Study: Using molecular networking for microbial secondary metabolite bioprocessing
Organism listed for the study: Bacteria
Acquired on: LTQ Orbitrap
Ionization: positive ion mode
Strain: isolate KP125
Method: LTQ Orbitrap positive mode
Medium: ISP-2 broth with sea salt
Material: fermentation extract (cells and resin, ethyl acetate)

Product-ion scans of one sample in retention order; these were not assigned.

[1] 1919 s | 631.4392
<peaks>
[252.1230, 10]
[264.1034, 7]
[273.8174, 62]
[280.9731, 6]
[281.6885, 6]
[284.0780, 10]
[293.8166, 6]
[302.2836, 6]
[315.8487, 6]
[329.3043, 11]
[331.1792, 7]
[334.9413, 7]
[338.8294, 8]
[375.1979, 100]
[376.2011, 11]
[404.0669, 7]
[465.3879, 6]
[513.9047, 6]
</peaks>

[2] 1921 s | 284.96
<peaks>
[74.0284, 3]
[98.0124, 3]
[100.1083, 3]
[124.9998, 11]
[160.9763, 13]
[172.0171, 3]
[186.9918, 27]
[199.2108, 5]
[204.2383, 5]
[222.9683, 100]
[223.9713, 4]
[232.8824, 3]
[250.2812, 3]
[252.1255, 4]
[264.1021, 4]
[265.8461, 3]
[266.1346, 3]
[273.8174, 33]
</peaks>

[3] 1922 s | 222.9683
<peaks>
[50.9092, 7]
[51.0728, 6]
[58.0762, 6]
[63.0872, 5]
[88.9865, 7]
[124.9999, 11]
[130.8992, 7]
[147.1271, 6]
[152.8832, 5]
[155.8180, 7]
[160.9762, 100]
[199.2449, 7]
[201.1864, 7]
[221.0948, 6]
</peaks>

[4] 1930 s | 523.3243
<peaks>
[273.8174, 6]
[365.2649, 25]
[366.2691, 4]
[381.2993, 2]
[403.2806, 12]
[404.2843, 2]
[463.3016, 100]
[464.3048, 26]
</peaks>

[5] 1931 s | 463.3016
<peaks>
[199.2182, 2]
[264.1025, 2]
[273.8174, 17]
[284.0765, 3]
[381.2994, 10]
[403.2805, 100]
[404.2841, 20]
[448.2400, 3]
</peaks>

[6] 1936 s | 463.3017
<peaks>
[199.2109, 4]
[204.2395, 4]
[249.8158, 3]
[252.1251, 5]
[272.1537, 4]
[272.7061, 4]
[272.7635, 3]
[272.8011, 3]
[272.8442, 4]
[272.9788, 4]
[273.8177, 7]
[284.0782, 5]
[305.2431, 3]
[329.3066, 6]
[381.2994, 10]
[403.2807, 100]
[404.2841, 21]
[448.2260, 4]
</peaks>

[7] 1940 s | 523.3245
<peaks>
[199.2103, 2]
[273.8176, 18]
[284.0780, 3]
[365.2650, 23]
[366.2683, 4]
[375.9394, 2]
[403.2809, 7]
[419.2631, 2]
[448.2228, 3]
[463.3016, 100]
[464.3050, 24]
</peaks>

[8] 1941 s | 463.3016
<peaks>
[204.2445, 9]
[252.1241, 8]
[271.8578, 8]
[272.2569, 8]
[272.2862, 11]
[272.7204, 8]
[272.8820, 7]
[273.8176, 15]
[284.0774, 12]
[289.8815, 7]
[363.1865, 7]
[381.2980, 10]
[382.7024, 7]
[403.2808, 100]
[404.2847, 21]
[418.3636, 7]
[437.3635, 7]
[448.2219, 11]
</peaks>

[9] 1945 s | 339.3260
<peaks>
[92.0339, 2]
[120.1205, 2]
[137.0868, 2]
[144.8447, 2]
[156.9570, 3]
[199.2053, 3]
[204.2377, 2]
[229.9420, 2]
[264.1032, 3]
[265.9561, 2]
[273.8174, 23]
[284.0784, 4]
[303.3034, 12]
[310.8493, 2]
[321.3143, 100]
[322.3188, 3]
[329.2806, 2]
[329.3084, 3]
</peaks>

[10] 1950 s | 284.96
<peaks>
[112.0509, 5]
[123.8654, 4]
[124.9998, 11]
[128.8350, 5]
[143.0429, 4]
[160.9760, 13]
[184.8635, 4]
[186.9919, 26]
[203.1404, 5]
[204.2416, 8]
[216.9220, 6]
[222.9684, 100]
[225.0972, 5]
[252.1156, 7]
[255.3116, 4]
[271.6994, 4]
[273.8171, 46]
[273.8889, 6]
</peaks>

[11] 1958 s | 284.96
<peaks>
[118.0763, 5]
[119.0603, 5]
[124.9997, 15]
[125.0601, 5]
[126.9726, 5]
[144.0010, 5]
[145.9432, 5]
[160.9761, 10]
[185.2293, 6]
[186.9915, 24]
[204.2387, 10]
[216.1254, 5]
[220.9837, 5]
[222.9682, 100]
[244.9406, 5]
[252.1111, 9]
[264.1030, 7]
[273.8175, 49]
</peaks>

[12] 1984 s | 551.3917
<peaks>
[166.8426, 2]
[199.2129, 3]
[204.2421, 3]
[252.1282, 3]
[264.1025, 2]
[273.8173, 19]
[284.0783, 2]
[298.3455, 5]
[327.1404, 25]
[328.1441, 4]
[329.3121, 3]
[357.7180, 2]
[439.2651, 100]
[440.2693, 23]
[448.2281, 3]
</peaks>

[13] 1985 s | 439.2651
<peaks>
[135.0347, 2]
[148.0906, 2]
[149.1268, 2]
[169.0682, 2]
[199.2106, 3]
[204.2421, 3]
[215.0156, 19]
[252.1257, 4]
[253.0889, 2]
[264.1046, 3]
[265.8783, 2]
[273.8173, 21]
[327.1404, 100]
[328.1439, 8]
[329.3071, 3]
</peaks>

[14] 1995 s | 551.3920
<peaks>
[215.0158, 3]
[273.8174, 5]
[327.1403, 24]
[328.1438, 3]
[439.2649, 100]
[440.2684, 19]
[480.2926, 2]
</peaks>

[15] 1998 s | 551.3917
<peaks>
[215.0157, 4]
[327.1405, 26]
[328.1442, 3]
[439.2652, 100]
[440.2685, 20]
[480.2909, 2]
</peaks>

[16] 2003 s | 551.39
<peaks>
[215.0155, 4]
[273.8174, 3]
[327.1401, 25]
[328.1439, 4]
[439.2646, 100]
[440.2681, 19]
[480.2910, 2]
</peaks>

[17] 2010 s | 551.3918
<peaks>
[215.0156, 3]
[273.8174, 3]
[327.1401, 24]
[328.1436, 3]
[439.2648, 100]
[440.2681, 23]
</peaks>

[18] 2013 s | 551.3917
<peaks>
[215.0157, 3]
[273.8170, 3]
[327.1405, 23]
[328.1441, 3]
[439.2650, 100]
[440.2685, 23]
[441.2714, 2]
[480.2915, 2]
</peaks>

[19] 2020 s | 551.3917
<peaks>
[215.0157, 3]
[273.8175, 5]
[327.1404, 22]
[328.1436, 3]
[439.2651, 100]
[440.2684, 22]
[441.2711, 3]
</peaks>

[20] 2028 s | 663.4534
<peaks>
[204.2421, 3]
[272.7040, 2]
[273.8178, 5]
[448.1951, 3]
[495.2679, 3]
[545.8981, 2]
[551.3261, 40]
[607.3887, 100]
[608.3960, 2]
[645.3971, 3]
[651.8221, 2]
</peaks>

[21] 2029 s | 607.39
<peaks>
[199.1964, 4]
[204.2506, 3]
[206.2297, 2]
[265.7813, 2]
[271.8597, 3]
[272.0131, 2]
[272.1742, 3]
[272.1952, 3]
[272.2883, 4]
[272.7302, 2]
[273.0518, 4]
[273.8178, 5]
[284.0775, 3]
[329.2852, 4]
[448.1930, 3]
[495.2645, 29]
[551.3265, 100]
[583.4778, 3]
</peaks>

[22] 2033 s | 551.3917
<peaks>
[215.0157, 3]
[273.8172, 12]
[327.1402, 22]
[328.1440, 3]
[439.2651, 100]
[440.2683, 21]
[448.1906, 2]
</peaks>

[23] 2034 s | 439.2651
<peaks>
[215.0157, 21]
[218.0072, 2]
[253.1292, 2]
[264.1030, 2]
[273.8173, 18]
[284.0777, 3]
[327.1403, 100]
[328.1445, 9]
</peaks>

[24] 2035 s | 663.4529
<peaks>
[199.1962, 2]
[204.2416, 2]
[252.1079, 2]
[273.8173, 18]
[284.0776, 3]
[329.2831, 3]
[495.2653, 4]
[551.3264, 41]
[607.3887, 100]
[645.3973, 3]
</peaks>

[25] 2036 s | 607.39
<peaks>
[173.9664, 2]
[204.2461, 3]
[223.1872, 2]
[252.1030, 3]
[265.8744, 3]
[273.8175, 25]
[284.0777, 5]
[329.2777, 4]
[363.9898, 2]
[373.1494, 3]
[396.9534, 2]
[409.3463, 2]
[423.6933, 3]
[495.2639, 28]
[533.2514, 2]
[551.3263, 100]
[569.7467, 2]
[589.7382, 2]
</peaks>

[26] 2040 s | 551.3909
<peaks>
[215.0159, 4]
[264.1024, 2]
[273.8175, 15]
[284.0761, 2]
[327.1407, 23]
[328.1446, 3]
[329.3027, 2]
[439.2655, 100]
[440.2691, 20]
[511.7436, 2]
</peaks>

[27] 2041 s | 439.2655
<peaks>
[204.2465, 3]
[215.0157, 26]
[236.8219, 2]
[252.1145, 3]
[272.1085, 3]
[272.1256, 4]
[272.2665, 3]
[272.2909, 3]
[272.3275, 3]
[272.7286, 3]
[273.0512, 4]
[273.8177, 6]
[284.0782, 4]
[327.1405, 100]
[328.1433, 13]
[329.2933, 3]
[351.9021, 3]
[368.1653, 3]
</peaks>

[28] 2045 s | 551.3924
<peaks>
[199.2018, 2]
[204.2460, 3]
[215.0152, 4]
[264.1046, 2]
[273.8179, 16]
[284.0775, 3]
[327.1406, 20]
[329.3061, 2]
[439.2653, 100]
[440.2682, 19]
[448.2143, 2]
</peaks>

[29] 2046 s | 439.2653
<peaks>
[140.0672, 3]
[199.2106, 3]
[204.2112, 2]
[204.2463, 4]
[215.0159, 21]
[224.9398, 3]
[252.1267, 4]
[264.1020, 5]
[273.8174, 27]
[284.0767, 5]
[327.1404, 100]
[328.1441, 11]
[329.3089, 4]
[341.0275, 2]
[348.0818, 3]
[376.2212, 3]
[403.7090, 3]
[425.1659, 3]
</peaks>

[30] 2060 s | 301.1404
<peaks>
[78.0736, 3]
[120.0135, 3]
[169.0239, 4]
[171.0051, 20]
[189.0156, 100]
[199.1994, 6]
[204.2427, 5]
[252.1132, 6]
[265.2485, 3]
[266.0335, 4]
[271.8661, 3]
[272.3151, 4]
[272.7159, 4]
[272.9797, 4]
[273.0522, 9]
[273.2182, 4]
[273.8179, 9]
[284.0774, 4]
</peaks>

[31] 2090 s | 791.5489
<peaks>
[252.1269, 10]
[264.1015, 7]
[273.8171, 48]
[284.0779, 10]
[329.3094, 8]
[441.8604, 5]
[448.2248, 8]
[463.2517, 10]
[507.2754, 100]
[508.2783, 24]
[509.2068, 6]
[509.2811, 9]
[547.7289, 6]
[645.4432, 12]
[648.4703, 5]
[651.8334, 7]
[725.3438, 6]
[791.5458, 32]
</peaks>

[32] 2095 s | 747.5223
<peaks>
[199.2198, 7]
[204.2460, 6]
[264.1028, 5]
[265.7958, 5]
[273.8174, 39]
[284.0772, 5]
[329.3239, 6]
[379.9861, 4]
[448.2458, 8]
[463.2501, 100]
[464.2534, 18]
[542.5251, 5]
[645.4691, 10]
[651.8611, 6]
[659.4684, 7]
[662.8851, 5]
[685.3130, 4]
[747.5208, 16]
</peaks>

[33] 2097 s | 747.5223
<peaks>
[199.2175, 4]
[204.2409, 5]
[252.1327, 5]
[264.1026, 3]
[273.8175, 27]
[284.0769, 5]
[329.3176, 5]
[419.2225, 4]
[448.2388, 6]
[463.2500, 68]
[464.2535, 13]
[547.7523, 3]
[553.8669, 3]
[596.2559, 4]
[659.4647, 5]
[687.7514, 3]
[736.5966, 3]
[747.5193, 100]
</peaks>

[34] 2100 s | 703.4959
<peaks>
[199.2298, 4]
[204.2414, 8]
[252.1483, 7]
[273.8174, 44]
[284.0757, 7]
[329.3361, 7]
[375.1983, 6]
[419.2241, 100]
[420.2276, 18]
[448.2657, 6]
[562.6366, 5]
[615.4444, 8]
[645.3554, 5]
[645.4954, 13]
[645.6597, 5]
[651.8848, 7]
[686.0500, 5]
[703.4962, 16]
</peaks>

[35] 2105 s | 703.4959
<peaks>
[199.2246, 7]
[252.1436, 6]
[273.8171, 40]
[284.0780, 7]
[329.3295, 6]
[373.1845, 5]
[375.1996, 8]
[419.2236, 100]
[420.2274, 12]
[441.4911, 6]
[448.2539, 8]
[509.4573, 5]
[574.8027, 4]
[587.1019, 5]
[596.9896, 5]
[615.4417, 10]
[651.8646, 6]
[703.4975, 13]
</peaks>

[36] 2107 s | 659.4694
<peaks>
[171.1744, 4]
[173.8038, 4]
[199.2208, 4]
[204.2463, 5]
[255.9482, 5]
[273.8174, 45]
[284.0773, 9]
[308.7375, 4]
[314.1465, 6]
[329.3205, 7]
[331.1699, 6]
[345.7041, 4]
[375.1978, 100]
[376.2016, 9]
[446.3521, 5]
[448.2499, 7]
[568.0356, 5]
[645.4761, 6]
</peaks>

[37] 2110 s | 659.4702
<peaks>
[204.2426, 8]
[222.1178, 4]
[252.1317, 5]
[252.1412, 5]
[264.1024, 7]
[273.8171, 47]
[284.0771, 7]
[329.3301, 6]
[375.1977, 100]
[376.2018, 10]
[547.7722, 6]
[571.4108, 7]
[576.3603, 5]
[582.8100, 5]
[597.9656, 5]
[645.4738, 9]
[651.8917, 7]
[659.4694, 6]
</peaks>

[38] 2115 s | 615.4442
<peaks>
[166.0875, 6]
[170.1397, 6]
[190.9673, 6]
[252.1353, 7]
[264.1021, 8]
[273.8174, 59]
[284.0770, 11]
[325.3087, 6]
[329.3225, 7]
[331.1718, 100]
[332.1752, 12]
[373.1639, 6]
[408.9477, 6]
[420.3270, 6]
[448.2420, 10]
[460.4365, 7]
[474.6682, 6]
[613.1938, 6]
</peaks>

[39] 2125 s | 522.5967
<peaks>
[199.2198, 4]
[204.2479, 5]
[211.8920, 3]
[252.1385, 4]
[270.3148, 76]
[271.3183, 10]
[273.8167, 29]
[284.0775, 5]
[298.3460, 100]
[299.3496, 12]
[308.9105, 3]
[313.0020, 3]
[329.3242, 3]
[405.9728, 3]
[448.2444, 8]
[463.3012, 10]
[494.0533, 4]
[505.4076, 11]
</peaks>

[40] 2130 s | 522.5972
<peaks>
[199.2227, 5]
[204.2474, 7]
[264.1027, 6]
[265.7942, 4]
[270.3146, 74]
[271.3184, 11]
[273.8170, 39]
[284.0768, 6]
[298.3457, 100]
[299.3497, 16]
[329.3113, 5]
[374.2974, 4]
[382.0788, 4]
[448.2346, 4]
[448.2569, 4]
[463.3004, 20]
[468.1530, 5]
[505.4067, 8]
</peaks>

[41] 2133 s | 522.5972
<peaks>
[204.2455, 6]
[252.1336, 6]
[265.8728, 6]
[270.3146, 73]
[271.3177, 12]
[271.9612, 6]
[272.0221, 7]
[272.2675, 6]
[272.3300, 6]
[273.0506, 8]
[273.8168, 9]
[284.0773, 8]
[298.3457, 100]
[299.3493, 15]
[329.3142, 8]
[448.2341, 8]
[463.3022, 18]
[505.4050, 6]
</peaks>

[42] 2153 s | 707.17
<peaks>
[199.2049, 5]
[204.2503, 5]
[246.2379, 4]
[252.1190, 5]
[264.1032, 6]
[273.8173, 36]
[284.0765, 6]
[319.7959, 4]
[329.2977, 7]
[349.0240, 3]
[355.7307, 4]
[369.8497, 3]
[373.1293, 5]
[547.7324, 4]
[565.5167, 100]
[566.5197, 30]
[645.4224, 6]
[651.8474, 4]
</peaks>

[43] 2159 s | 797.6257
<peaks>
[252.1302, 10]
[264.1041, 10]
[273.8175, 63]
[284.0773, 14]
[329.3125, 11]
[448.2325, 14]
[515.3687, 100]
[516.3732, 26]
[541.3846, 51]
[559.8920, 7]
[577.5169, 10]
[599.4984, 32]
[600.5007, 15]
[645.4528, 17]
[647.9406, 6]
[651.8705, 9]
[714.7476, 7]
[755.5939, 7]
</peaks>

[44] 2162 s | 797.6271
<peaks>
[252.1296, 12]
[272.2610, 7]
[273.0120, 7]
[273.0509, 15]
[273.8174, 15]
[284.0776, 10]
[329.3132, 12]
[448.2275, 11]
[462.7662, 8]
[479.1275, 8]
[515.3694, 100]
[516.3727, 28]
[534.6487, 7]
[541.3852, 46]
[542.3882, 15]
[599.4978, 36]
[645.4518, 14]
[789.3660, 8]
</peaks>

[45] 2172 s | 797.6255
<peaks>
[265.7734, 8]
[271.8774, 8]
[272.2849, 12]
[272.7771, 9]
[273.0514, 13]
[273.8176, 17]
[284.0775, 11]
[448.2320, 14]
[481.9279, 8]
[515.3685, 100]
[516.3716, 26]
[541.3850, 50]
[542.3872, 20]
[577.5193, 10]
[599.4980, 30]
[600.5038, 15]
[645.4507, 11]
[751.4780, 8]
</peaks>

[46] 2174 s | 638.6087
<peaks>
[204.2493, 4]
[221.1736, 3]
[252.1334, 4]
[264.1027, 5]
[265.9528, 4]
[273.8172, 27]
[283.2620, 73]
[284.0778, 4]
[284.2657, 10]
[297.1878, 3]
[311.2934, 100]
[312.2965, 14]
[329.3168, 4]
[380.1054, 3]
[416.1544, 3]
[430.1473, 3]
[448.2362, 6]
[616.8062, 3]
</peaks>

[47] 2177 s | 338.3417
<peaks>
[163.1472, 4]
[170.1534, 3]
[177.1629, 3]
[191.1793, 4]
[199.2121, 3]
[204.2506, 4]
[212.2001, 8]
[226.2162, 4]
[240.2311, 6]
[252.1287, 3]
[254.2466, 4]
[268.2621, 4]
[273.8169, 22]
[284.0772, 4]
[303.3034, 62]
[304.3066, 9]
[321.3138, 100]
[322.3176, 13]
</peaks>

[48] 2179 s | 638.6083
<peaks>
[199.2181, 4]
[252.1363, 5]
[264.1034, 4]
[265.9731, 3]
[273.8170, 29]
[283.2618, 78]
[284.0776, 4]
[284.2652, 14]
[311.2932, 100]
[312.2967, 16]
[329.3207, 5]
[332.6923, 3]
[348.1745, 4]
[362.9433, 3]
[423.0129, 3]
[448.2400, 4]
[456.9940, 3]
[588.9177, 3]
</peaks>

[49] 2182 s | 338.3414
<peaks>
[135.1166, 2]
[149.1323, 3]
[163.1474, 2]
[177.1635, 3]
[191.1789, 2]
[198.1848, 3]
[212.2003, 5]
[219.2098, 2]
[226.2160, 6]
[240.2323, 5]
[254.2478, 5]
[268.2629, 5]
[273.8174, 11]
[282.2784, 4]
[303.3037, 66]
[304.3063, 4]
[321.3143, 100]
[322.3174, 5]
</peaks>

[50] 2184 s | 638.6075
<peaks>
[199.2218, 8]
[204.2530, 5]
[252.1414, 5]
[264.1022, 4]
[265.8575, 4]
[265.9529, 7]
[273.8173, 38]
[283.2623, 70]
[284.0761, 5]
[284.2662, 6]
[311.2935, 100]
[312.2963, 12]
[329.3267, 8]
[418.3195, 5]
[448.2464, 7]
[467.4495, 5]
[521.4156, 5]
[616.8145, 5]
</peaks>

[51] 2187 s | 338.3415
<peaks>
[163.1480, 3]
[170.1540, 3]
[177.1635, 4]
[191.1793, 4]
[198.1851, 3]
[212.2005, 3]
[219.2103, 2]
[226.2160, 5]
[240.2312, 6]
[254.2466, 5]
[268.2630, 6]
[273.8174, 14]
[282.2784, 6]
[303.3038, 66]
[304.3068, 5]
[321.3143, 100]
[322.3177, 6]
[329.3331, 3]
</peaks>

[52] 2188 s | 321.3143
<peaks>
[130.9460, 6]
[139.1280, 6]
[181.9439, 6]
[192.0611, 6]
[199.2248, 12]
[199.2333, 6]
[204.2490, 10]
[219.8864, 7]
[252.1426, 8]
[254.8351, 6]
[264.1029, 11]
[265.7865, 7]
[265.8526, 10]
[272.0583, 6]
[273.8177, 65]
[303.3039, 100]
[304.0622, 6]
[317.2696, 6]
</peaks>

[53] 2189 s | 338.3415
<peaks>
[135.1168, 4]
[163.1478, 4]
[177.1636, 4]
[184.1693, 5]
[191.1795, 4]
[212.2002, 4]
[226.2164, 5]
[240.2310, 5]
[252.1443, 3]
[254.2475, 5]
[264.1040, 3]
[268.2629, 6]
[273.8175, 21]
[282.2786, 7]
[303.3040, 68]
[304.3075, 17]
[321.3144, 100]
[322.3176, 31]
</peaks>

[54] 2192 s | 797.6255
<peaks>
[252.1523, 10]
[264.1039, 8]
[266.0788, 6]
[273.8175, 58]
[284.0766, 8]
[329.3422, 8]
[424.0829, 7]
[448.2715, 11]
[515.3685, 100]
[516.3704, 22]
[541.3844, 51]
[542.3896, 11]
[577.5119, 11]
[584.8275, 7]
[599.4988, 36]
[600.5025, 10]
[645.5101, 14]
[755.9349, 6]
</peaks>

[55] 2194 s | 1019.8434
<peaks>
[273.8174, 35]
[284.0774, 5]
[300.7664, 3]
[329.3324, 5]
[402.4073, 3]
[448.2128, 3]
[448.2580, 4]
[521.4158, 100]
[534.0536, 4]
[645.4887, 8]
[766.3849, 4]
[834.0437, 3]
[886.7410, 3]
[916.5677, 3]
[973.7237, 20]
[973.9042, 4]
[1008.5661, 6]
[1009.7015, 3]
</peaks>

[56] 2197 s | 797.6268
<peaks>
[264.1044, 7]
[273.8173, 55]
[284.0774, 11]
[329.3236, 8]
[348.1541, 6]
[448.2474, 11]
[454.3270, 6]
[487.5134, 6]
[515.3688, 100]
[516.3712, 24]
[541.3843, 48]
[542.3868, 9]
[577.5160, 8]
[599.4979, 28]
[600.5034, 11]
[645.4744, 13]
[651.8347, 10]
[791.9340, 6]
</peaks>

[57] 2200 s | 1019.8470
<peaks>
[273.8172, 37]
[284.0770, 6]
[313.0316, 4]
[329.3307, 5]
[418.3762, 4]
[448.2545, 5]
[490.0990, 4]
[521.4158, 100]
[530.8342, 3]
[645.4838, 6]
[697.8151, 3]
[788.7296, 4]
[817.3228, 6]
[837.0043, 4]
[900.3632, 4]
[973.7445, 19]
[976.9428, 4]
[1008.5809, 5]
</peaks>

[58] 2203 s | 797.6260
<peaks>
[252.1428, 7]
[272.1065, 8]
[272.6991, 7]
[272.7255, 8]
[272.7621, 7]
[273.0508, 11]
[273.8172, 15]
[284.0771, 9]
[448.2552, 11]
[515.3685, 100]
[516.3713, 23]
[541.3839, 47]
[542.3843, 14]
[577.5130, 11]
[599.4980, 29]
[600.5029, 10]
[645.4867, 10]
[727.3568, 7]
</peaks>

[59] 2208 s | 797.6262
<peaks>
[252.1430, 10]
[258.9747, 7]
[264.1020, 9]
[273.8171, 58]
[284.0778, 10]
[329.3297, 12]
[448.2559, 9]
[484.9232, 7]
[515.3685, 100]
[516.3732, 26]
[541.3847, 48]
[542.3887, 15]
[577.5189, 10]
[599.4993, 36]
[645.4847, 13]
[651.8965, 8]
[703.5032, 7]
[772.4681, 7]
</peaks>

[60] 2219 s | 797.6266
<peaks>
[252.1358, 11]
[272.0932, 8]
[272.7100, 9]
[273.0523, 12]
[273.8177, 21]
[280.8196, 8]
[284.0768, 12]
[306.7616, 9]
[329.3207, 10]
[335.2026, 8]
[515.3683, 100]
[516.3712, 26]
[541.3830, 47]
[542.3895, 19]
[547.7690, 8]
[599.4978, 34]
[645.4615, 12]
[651.8799, 8]
</peaks>

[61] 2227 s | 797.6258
<peaks>
[252.1206, 10]
[272.1049, 9]
[272.2440, 9]
[272.3073, 9]
[272.7844, 8]
[272.8720, 9]
[273.0493, 9]
[273.8172, 21]
[284.0774, 15]
[329.3017, 8]
[448.2163, 9]
[515.3687, 100]
[516.3708, 30]
[541.3834, 50]
[542.3888, 15]
[599.4979, 34]
[645.4340, 14]
[751.8050, 8]
</peaks>

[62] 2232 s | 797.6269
<peaks>
[252.1275, 11]
[272.1546, 9]
[272.8313, 7]
[273.8165, 33]
[284.0754, 14]
[329.3082, 12]
[337.3456, 7]
[448.2235, 12]
[466.4918, 7]
[515.3688, 100]
[516.3728, 25]
[537.3547, 7]
[537.3953, 7]
[541.3843, 57]
[542.3868, 17]
[599.4988, 37]
[600.5038, 9]
[651.8092, 8]
</peaks>

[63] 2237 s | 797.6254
<peaks>
[265.9133, 9]
[271.9041, 8]
[272.0595, 8]
[272.2880, 8]
[272.7733, 10]
[272.8251, 8]
[273.0512, 9]
[273.8177, 15]
[284.0774, 11]
[448.2303, 10]
[515.3691, 100]
[516.3731, 22]
[541.3847, 46]
[542.3871, 9]
[577.5188, 9]
[599.4986, 31]
[600.5010, 12]
[645.4535, 19]
</peaks>

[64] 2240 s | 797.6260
<peaks>
[252.1262, 9]
[264.1037, 7]
[273.8173, 56]
[284.0781, 11]
[329.3076, 7]
[394.9531, 7]
[417.0156, 8]
[448.2227, 12]
[515.3697, 100]
[516.3730, 19]
[541.3870, 37]
[542.3890, 15]
[599.4991, 31]
[600.5049, 11]
[645.4440, 15]
[693.4999, 7]
[715.2972, 8]
[793.3228, 7]
</peaks>

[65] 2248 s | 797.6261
<peaks>
[252.1333, 7]
[272.0078, 8]
[272.0787, 7]
[272.1964, 7]
[272.2928, 9]
[272.9453, 12]
[273.0496, 9]
[273.8164, 23]
[284.0778, 13]
[448.2351, 11]
[515.3690, 100]
[516.3721, 26]
[541.3853, 42]
[542.3887, 12]
[599.4979, 30]
[600.5021, 14]
[645.4594, 11]
[781.5698, 8]
</peaks>

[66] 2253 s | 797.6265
<peaks>
[252.1202, 8]
[273.8170, 61]
[284.0769, 10]
[329.2985, 7]
[402.4434, 7]
[448.2129, 9]
[513.3546, 7]
[515.3690, 100]
[516.3704, 23]
[541.3841, 48]
[542.3864, 10]
[578.9711, 7]
[599.4976, 30]
[600.4988, 14]
[616.8844, 7]
[645.4279, 19]
[651.8823, 7]
[751.3866, 8]
</peaks>

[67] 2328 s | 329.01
<peaks>
[98.9843, 13]
[174.9924, 33]
[176.9893, 16]
[251.0003, 53]
[252.0039, 7]
[252.9973, 100]
[273.8181, 9]
</peaks>

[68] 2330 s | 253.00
<peaks>
[60.9830, 3]
[62.9269, 4]
[63.9098, 3]
[69.0886, 3]
[94.9106, 3]
[98.9843, 100]
[105.0374, 4]
[112.0489, 5]
[174.9922, 60]
[176.9892, 64]
[202.9070, 3]
[204.2598, 5]
[223.7831, 4]
[246.2307, 3]
</peaks>

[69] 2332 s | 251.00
<peaks>
[98.9843, 70]
[126.9305, 2]
[140.1047, 2]
[174.9921, 100]
[199.1905, 4]
</peaks>

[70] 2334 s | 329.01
<peaks>
[98.9842, 14]
[174.9921, 31]
[176.9891, 15]
[251.0001, 50]
[252.0033, 7]
[252.9971, 100]
[273.8189, 3]
</peaks>

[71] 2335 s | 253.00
<peaks>
[63.0272, 4]
[81.0576, 3]
[96.9769, 3]
[98.9843, 100]
[104.8543, 3]
[118.0369, 3]
[119.8882, 4]
[169.9938, 3]
[173.9293, 3]
[174.9391, 4]
[174.9922, 74]
[176.9892, 66]
[199.1961, 7]
[204.2611, 5]
[218.2550, 3]
[228.0314, 5]
[231.1206, 4]
[234.8099, 3]
</peaks>

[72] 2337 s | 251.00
<peaks>
[98.9843, 68]
[140.0109, 2]
[174.9922, 100]
[193.0026, 3]
[199.1985, 3]
[204.2595, 2]
[216.0183, 3]
</peaks>

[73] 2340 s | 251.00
<peaks>
[98.9843, 70]
[101.8487, 2]
[174.9921, 100]
[199.1995, 2]
[204.2587, 3]
</peaks>

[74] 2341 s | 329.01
<peaks>
[98.9843, 13]
[174.9922, 31]
[176.9891, 15]
[251.0001, 51]
[252.0036, 7]
[252.9971, 100]
[273.8178, 2]
</peaks>
